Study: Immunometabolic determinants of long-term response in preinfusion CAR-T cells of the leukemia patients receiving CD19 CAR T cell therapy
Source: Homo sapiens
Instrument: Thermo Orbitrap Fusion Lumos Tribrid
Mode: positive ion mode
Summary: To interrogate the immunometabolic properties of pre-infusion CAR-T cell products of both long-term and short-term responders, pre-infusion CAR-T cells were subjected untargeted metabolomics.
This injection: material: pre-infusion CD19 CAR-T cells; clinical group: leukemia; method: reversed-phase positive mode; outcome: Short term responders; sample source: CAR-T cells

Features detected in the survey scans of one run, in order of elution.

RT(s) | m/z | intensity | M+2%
2 | 115.9641 | 1.2e6 | -
2 | 176.9720 | 4.8e5 | -
2 | 137.9871 | 2.1e5 | -
2 | 133.9268 | 1.9e5 | -
3 | 139.9821 | 1.4e6 | -
3 | 127.0389 | 4.8e5 | -
3 | 167.9771 | 2.6e5 | -
4 | 178.2856 | 2.7e5 | -
4 | 114.0297 | 2.0e5 | -
5 | 137.1324 | 1.1e6 | -
5 | 139.1117 | 9.7e5 | -
5 | 141.0658 | 8.2e5 | -
5 | 111.0440 | 5.9e5 | -
5 | 143.0703 | 4.6e5 | -
5 | 155.0452 | 1.8e5 | -
5 | 136.0215 | 1.8e5 | -
5 | 131.1178 | 1.5e6 | -
5 | 123.0805 | 6.0e5 | -
5 | 137.0457 | 1.8e5 | -
6 | 113.1073 | 1.4e6 | -
6 | 127.0502 | 5.5e5 | -
6 | 177.0399 | 2.8e5 | -
6 | 143.1067 | 1.2e6 | -
6 | 127.0389 | 6.8e5 | -
6 | 130.0079 | 6.2e5 | -
6 | 138.0661 | 2.4e5 | -
6 | 116.1069 | 2.0e5 | -
6 | 177.9562 | 1.9e5 | -
6 | 255.1775 | 1.6e5 | -
7 | 155.1067 | 8.5e5 | -
7 | 127.0866 | 8.3e5 | -
7 | 131.0523 | 4.4e5 | -
7 | 181.1224 | 3.9e5 | -
7 | 138.9688 | 2.5e5 | -
7 | 610.1838 | 2.3e5 | -
7 | 117.0546 | 2.3e5 | -
7 | 112.0756 | 2.2e5 | -
7 | 269.9777 | 1.9e5 | -
7 | 538.1637 | 1.7e5 | -
8 | 118.9426 | 7.3e5 | -
